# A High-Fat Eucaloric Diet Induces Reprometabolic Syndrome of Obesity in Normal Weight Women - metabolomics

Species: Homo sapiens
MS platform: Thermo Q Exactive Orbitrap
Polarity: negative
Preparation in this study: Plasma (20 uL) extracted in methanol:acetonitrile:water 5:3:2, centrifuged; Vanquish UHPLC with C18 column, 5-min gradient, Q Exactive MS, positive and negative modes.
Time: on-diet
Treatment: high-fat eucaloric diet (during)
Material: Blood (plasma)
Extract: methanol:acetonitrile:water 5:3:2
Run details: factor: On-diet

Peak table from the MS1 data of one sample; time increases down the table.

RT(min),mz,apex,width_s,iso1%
1.37,116.923,5.2e4,9,-
1.37,257.925,4.9e4,38,-
1.37,116.924,4.2e4,8,-
1.37,197.903,2.6e4,41,-
1.37,344.998,1.6e4,6,-
1.40,194.939,1.3e5,25,-
1.40,156.920,1.0e5,18,-
1.40,272.884,6.8e4,25,-
1.40,138.909,6.3e4,24,-
1.40,152.938,6.1e4,44,-
1.40,256.846,3.1e4,38,-
1.40,254.907,2.4e4,19,-
1.40,136.969,1.9e4,10,-
1.40,314.928,1.7e4,8,-
1.40,156.954,1.5e5,4,-
1.40,254.961,8.3e4,6,-
1.40,178.902,7.1e4,4,-
1.40,178.962,5.3e4,10,-
1.40,122.966,3.6e4,4,-
1.40,166.957,3.2e4,3,-
1.40,234.932,3.0e4,3,-
1.40,174.920,2.5e4,6,-
1.40,300.912,2.1e4,7,-
1.40,164.977,1.8e4,4,-
1.40,200.910,1.7e4,10,-
1.41,188.939,8.6e4,3,-
1.41,200.944,5.6e4,4,-
1.41,244.875,3.3e4,3,-
1.41,276.943,2.2e4,3,-
1.42,84.989,4.2e5,3,-
1.42,162.959,2.0e5,3,-
1.42,228.932,1.2e5,3,-
1.42,180.925,3.8e4,3,-
1.42,164.964,3.6e4,5,-
1.42,294.904,3.3e4,3,-
1.42,222.927,3.2e4,3,-
1.42,334.897,2.2e4,2,-
1.42,206.949,1.7e4,2,-
1.42,310.936,1.7e4,2,-
1.43,190.954,3.3e5,3,-
1.43,184.949,2.2e5,3,-
1.43,256.927,1.1e5,3,-
1.43,240.945,1.0e5,6,-
1.43,204.970,9.2e4,3,-
1.43,206.898,8.8e4,4,-
1.43,230.955,8.4e4,4,-
1.43,198.965,7.0e4,5,-
1.43,163.967,4.9e4,5,-
1.43,168.972,4.9e4,3,-
1.43,150.961,4.5e4,4,-
1.43,262.928,4.5e4,3,-
1.43,144.974,4.3e4,3,-
1.43,270.943,4.3e4,3,-
1.43,182.988,3.5e4,6,-
1.43,224.942,3.0e4,3,-
1.43,246.891,2.8e4,3,-
1.43,208.921,2.8e4,3,-
1.43,220.913,2.7e4,5,-
1.43,308.933,2.3e4,3,-
1.43,164.956,2.2e4,5,-
1.43,268.925,2.1e4,2,-
1.43,230.948,2.1e4,2,-
1.43,322.949,2.0e4,4,-
1.43,202.960,1.6e4,2,-
1.43,176.983,3.7e5,6,-
1.43,258.943,1.8e5,3,-
1.43,324.915,8.0e4,3,-
1.43,272.958,6.6e4,4,-
1.43,296.920,4.2e4,2,-
1.43,252.937,3.9e4,4,-
1.43,338.930,2.5e4,3,-
1.43,364.907,2.0e4,2,-
1.44,326.930,1.3e5,3,-
1.44,244.971,8.7e4,4,-
1.44,184.915,6.6e4,5,-
1.44,392.902,5.9e4,2,-
1.44,406.918,2.9e4,2,-
1.44,330.915,2.3e4,3,-
1.44,266.953,2.2e4,3,-
1.44,398.903,2.1e4,2,-
1.44,342.873,1.9e4,3,-
1.44,276.909,1.7e4,2,-
1.44,344.931,1.6e4,3,-
1.45,286.938,2.5e5,3,6
1.45,340.946,6.9e4,4,-
1.45,394.918,6.9e4,3,-
1.45,460.890,3.0e4,3,-
1.45,474.905,2.0e4,2,-
1.45,152.977,3.6e5,4,-
1.45,220.965,2.1e5,4,-
1.45,288.953,1.9e5,3,-
1.45,354.925,1.8e5,3,-
1.45,122.035,1.7e5,15,-
1.45,128.979,1.0e5,4,-
1.45,102.955,9.7e4,4,-
1.45,422.913,9.5e4,3,-
1.45,356.941,7.6e4,3,-
1.45,462.906,4.9e4,3,-
1.45,274.886,4.2e4,4,-
1.45,424.929,2.6e4,3,-
1.45,528.877,2.3e4,2,-
1.45,298.943,1.9e4,3,-
1.46,166.993,4.5e5,5,4
1.46,180.972,3.8e5,4,4
1.46,248.961,3.5e5,4,-
1.46,302.969,3.0e5,4,-
1.46,234.981,2.9e5,4,-
1.46,232.965,2.8e5,4,-
1.46,300.953,2.1e5,4,-
1.46,368.941,2.0e5,3,-
1.46,384.972,1.6e5,3,-
1.46,450.944,1.5e5,3,-
1.46,314.969,1.4e5,4,-
1.46,316.948,1.3e5,3,-
1.46,370.957,1.3e5,3,-
1.46,246.981,1.2e5,5,-
1.46,436.928,1.2e5,3,-
1.46,218.963,1.1e5,4,-
1.46,141.008,8.7e4,10,-
1.46,229.019,6.6e4,2,-
1.46,452.960,6.5e4,3,-
1.46,408.933,6.1e4,4,-
1.46,490.900,5.6e4,3,-
1.46,171.001,5.4e4,7,-
1.46,116.971,5.4e4,9,-
1.46,466.939,5.2e4,4,-
1.46,438.944,4.5e4,3,-
1.46,572.903,4.5e4,3,-
1.46,384.936,4.2e4,3,-
1.46,476.921,4.2e4,3,-
1.46,490.936,4.1e4,3,-
1.46,640.891,3.6e4,2,-
1.46,544.909,3.5e4,3,-
1.46,558.888,3.4e4,2,-
1.46,129.975,3.4e4,4,-
1.46,104.952,3.4e4,5,-
1.46,530.892,3.0e4,3,-
1.46,356.889,2.6e4,3,-
1.46,534.926,2.6e4,3,-
1.46,288.901,2.5e4,4,-
1.46,542.893,2.5e4,2,-
1.46,596.864,2.5e4,2,-
1.46,612.895,2.5e4,2,-
1.46,177.982,2.1e4,7,-
1.46,158.006,2.1e4,6,-
1.46,452.923,1.9e4,3,-
1.46,626.875,1.8e4,2,-
1.46,137.054,1.8e4,12,-
1.46,154.996,1.6e4,2,-
1.46,334.941,1.6e4,2,-
1.47,504.916,8.2e4,3,-
1.47,258.987,7.3e4,6,-
1.47,654.907,4.7e4,3,-
1.47,422.949,3.9e4,3,-
1.47,198.931,3.3e4,8,-
1.47,610.880,2.5e4,3,-
1.47,316.985,3.8e5,4,6
1.47,382.957,2.1e5,4,7
1.47,518.931,1.1e5,3,-
1.47,558.924,3.4e4,3,-
1.47,143.990,2.1e4,11,-
1.47,140.979,1.8e4,4,-
1.48,331.000,4.2e5,6,9
1.48,248.997,3.9e5,7,5
1.48,330.964,3.3e5,6,7
1.48,412.967,2.5e5,5,-
1.48,398.988,2.0e5,4,7
1.48,396.972,1.9e5,5,-
1.48,532.947,1.4e5,4,-
1.48,464.959,1.3e5,4,-
1.48,480.954,1.2e5,3,-
1.48,398.951,1.2e5,4,-
1.48,600.935,9.5e4,3,-
1.48,480.991,9.2e4,5,-
1.48,562.958,8.0e4,5,-
1.48,682.938,7.8e4,4,-
1.48,466.975,7.7e4,4,-
1.48,328.985,7.0e4,4,-
1.48,668.922,6.7e4,3,-
1.48,586.919,6.5e4,3,-
1.48,157.011,4.6e4,11,-
1.48,326.975,4.3e4,9,-
1.48,548.942,4.2e4,4,-
1.48,354.962,3.9e4,3,-
1.48,736.910,3.7e4,3,-
1.48,504.952,3.6e4,3,-
1.48,394.962,3.2e4,4,-
1.48,630.946,3.1e4,3,-
1.48,640.926,3.1e4,2,-
1.48,312.959,3.0e4,6,-
1.48,572.940,2.9e4,2,-
1.48,99.027,2.9e4,48,-
1.48,199.069,2.8e4,10,-
1.48,436.964,2.7e4,3,-
1.48,626.911,2.7e4,2,-
1.48,160.051,2.5e4,4,-
1.48,118.968,2.3e4,5,-
1.48,249.964,2.2e4,4,-
1.48,462.950,2.1e4,5,-
1.48,93.027,2.0e4,40,-
1.48,380.946,2.0e4,4,-
1.48,616.930,1.9e4,3,-
1.48,692.883,1.8e4,1,-
1.48,171.027,1.8e4,3,-
1.48,280.969,1.6e4,2,-
1.48,157.051,1.6e4,4,-
1.48,548.978,1.6e4,3,-
1.49,750.926,3.3e4,4,-
1.49,586.955,2.6e4,3,-
1.49,518.967,2.2e4,3,-
1.49,654.942,1.9e4,3,-
1.50,546.963,1.2e5,5,17
1.50,764.941,4.9e4,5,-
1.50,413.003,1.9e5,6,12
1.50,494.970,1.5e5,6,-
1.50,478.975,1.1e5,6,-
1.50,560.978,1.1e5,6,19
1.50,614.950,8.6e4,5,-
1.50,644.962,5.6e4,4,-
1.50,860.959,3.8e4,5,-
1.50,408.978,3.4e4,8,-
1.50,577.009,3.3e4,5,-
1.50,832.928,3.1e4,3,-
1.50,346.019,3.0e4,10,-
1.50,562.994,2.6e4,4,-
1.50,846.944,2.6e4,4,-
1.50,99.990,2.4e4,3,-
1.50,668.958,2.1e4,3,-
1.50,413.971,2.0e4,3,-
1.50,736.944,1.8e4,2,-
1.51,576.973,1.1e5,6,-
1.51,628.966,9.9e4,5,-
1.51,495.007,8.9e4,5,-
1.51,642.982,8.6e4,5,-
1.51,345.983,5.7e4,9,-
1.51,591.993,3.8e4,6,-
1.51,476.965,3.8e4,6,-
1.52,740.982,4.1e4,5,-
1.53,508.985,3.9e5,7,-
1.53,590.989,2.5e5,7,-
1.53,410.988,1.2e5,8,-
1.53,524.005,1.1e5,6,17
1.53,658.978,1.0e5,5,21
1.53,113.980,1.0e5,13,-
1.53,754.997,9.2e4,5,-
1.53,696.954,8.6e4,5,-
1.53,710.969,7.0e4,6,-
1.53,792.973,6.7e4,4,-
1.53,724.985,6.6e4,6,-
1.53,574.994,6.6e4,7,-
1.53,509.022,6.3e4,7,-
1.53,778.957,4.7e4,5,-
1.53,836.999,4.5e4,4,-
1.53,874.975,4.4e4,5,-
1.53,195.992,3.8e4,10,-
1.53,673.995,3.7e4,7,-
1.53,422.993,3.3e4,10,-
1.53,67.986,3.2e4,12,-
1.53,888.991,3.2e4,7,-
1.53,572.984,3.2e4,8,-
1.53,558.968,3.1e4,6,-
1.53,264.016,3.0e4,11,-
1.53,822.981,2.4e4,4,-
1.53,928.946,2.3e4,3,-
1.53,577.976,2.3e4,3,-
1.53,428.023,2.2e4,6,-
1.53,495.973,2.2e4,4,-
1.53,942.962,2.1e4,5,-
1.53,67.224,2.1e4,3,-
1.53,116.078,1.6e4,4,-
1.54,504.997,4.8e4,8,-
1.54,640.972,2.0e4,4,-
1.54,605.005,4.6e5,6,17
1.54,115.050,4.5e5,36,-
1.54,263.013,4.2e5,11,-
1.54,345.016,3.3e5,10,-
1.54,687.008,2.8e5,6,20
1.54,715.039,2.1e5,6,21
1.54,672.993,1.9e5,6,-
1.54,427.019,1.4e5,8,-
1.54,769.011,1.1e5,6,20
1.54,797.042,5.9e4,5,-
1.54,806.988,5.7e4,4,-
1.54,427.986,5.1e4,6,-
1.54,509.990,4.8e4,5,-
1.54,490.981,4.6e4,8,-
1.54,865.029,4.1e4,5,-
1.54,109.985,3.8e4,10,-
1.54,739.001,3.7e4,6,-
1.54,292.003,3.6e4,10,-
1.54,223.011,3.3e4,7,-
1.54,956.978,3.2e4,4,-
1.54,144.023,3.1e4,6,-
1.54,654.987,2.8e4,6,-
1.54,68.781,2.4e4,2,-
1.54,879.045,2.2e4,4,-
1.54,682.972,2.0e4,3,-
1.54,195.996,1.9e4,5,-
1.54,149.060,1.8e4,3,-
1.55,633.036,4.0e5,7,22
1.55,224.023,3.8e5,9,-
1.55,701.023,3.3e5,6,21
1.55,127.995,2.3e5,9,-
1.55,129.004,1.5e5,11,-
1.55,783.027,1.1e5,6,20
1.55,185.017,7.8e4,8,-
1.55,492.991,6.8e4,8,-
1.55,851.014,5.4e4,5,-
1.55,656.997,5.1e4,7,-
1.55,126.055,2.8e4,5,-
1.55,155.032,2.6e4,9,-
1.55,80.024,2.4e4,4,-
1.55,93.027,2.2e4,6,-
1.55,933.017,2.1e4,4,-
1.55,83.010,2.1e4,8,-
1.55,180.041,1.8e4,3,-
1.55,67.224,1.8e4,4,-
1.55,947.034,1.6e4,2,-
1.56,108.005,2.9e4,8,-
1.56,808.946,2.9e4,8,-
1.56,586.999,2.7e4,6,-
1.56,113.992,6.9e4,9,-
1.56,140.970,5.8e4,5,-
1.56,141.027,4.8e4,8,-
1.56,194.057,2.0e4,3,-
1.57,307.028,1.1e5,8,-
1.57,361.000,4.3e4,7,-
1.57,553.037,3.5e4,7,-
1.57,143.020,4.1e5,9,-
1.57,141.010,3.6e5,7,-
1.57,127.005,1.3e5,7,-
1.57,82.002,8.6e4,9,-
1.57,293.012,7.3e4,8,-
1.57,375.015,7.2e4,7,-
1.57,225.024,7.1e4,8,-
1.57,97.026,2.2e4,5,-
1.58,141.029,4.6e4,10,-
1.58,97.003,4.6e4,3,-
1.58,96.019,3.8e4,16,-
1.58,127.008,2.6e4,2,-
1.58,70.338,1.7e4,5,-
1.59,388.030,4.3e5,7,18
1.59,731.013,1.8e5,5,23
1.59,552.036,1.6e5,7,-
1.59,813.016,6.3e4,4,-
1.59,718.001,5.6e4,5,46
1.59,740.956,4.5e4,5,-
1.59,636.994,4.4e4,5,-
1.59,881.004,4.3e4,6,-
1.59,651.010,3.4e4,4,-
1.59,904.966,3.0e4,4,-
1.59,821.003,2.9e4,6,-
1.59,209.999,2.6e4,10,-
1.59,704.982,2.5e4,5,-
1.59,162.066,2.4e4,7,-
1.59,391.108,2.0e4,5,-
1.59,72.113,1.6e4,1,-
1.60,770.971,4.3e4,6,-
1.60,569.005,4.2e4,6,-
1.61,73.015,4.5e4,47,-
1.62,634.994,4.3e5,6,18
1.62,649.010,3.1e5,5,16
1.62,716.998,2.4e5,6,-
1.62,664.984,1.3e5,5,20
1.62,732.971,1.3e5,4,21
1.62,124.000,1.1e5,9,-
1.62,800.959,7.8e4,3,-
1.62,340.990,4.3e4,12,-
1.62,822.962,3.7e4,2,-
1.62,720.956,3.6e4,2,-
1.62,223.031,3.3e4,8,-
1.62,762.962,2.4e4,2,-
1.62,309.105,2.2e4,5,-
1.62,130.050,2.2e4,6,-
1.62,670.962,2.0e4,2,-
1.62,538.975,4.0e5,5,17
1.62,620.979,3.3e5,6,21
1.62,500.978,3.0e5,3,10
1.62,582.981,2.3e5,4,15
1.62,702.982,1.9e5,7,17
1.62,524.960,1.9e5,6,-
1.62,650.968,1.9e5,4,19
1.62,636.953,1.9e5,3,17
1.62,606.963,1.7e5,3,-
1.62,322.001,1.4e5,5,-
1.62,718.956,1.2e5,3,-
1.62,688.967,1.0e5,6,33
1.62,784.985,8.0e4,6,-
1.62,799.001,7.8e4,6,-
1.62,746.987,7.8e4,3,-
1.62,442.992,7.6e4,3,-
1.62,814.975,6.5e4,4,-
1.62,576.952,5.7e4,3,-
1.62,786.943,4.7e4,3,-
1.62,658.954,4.3e4,2,-
1.62,556.947,4.2e4,3,-
1.62,674.951,4.0e4,9,-
1.62,524.995,4.0e4,3,-
1.62,508.965,4.0e4,5,-
1.62,211.008,3.6e4,3,-
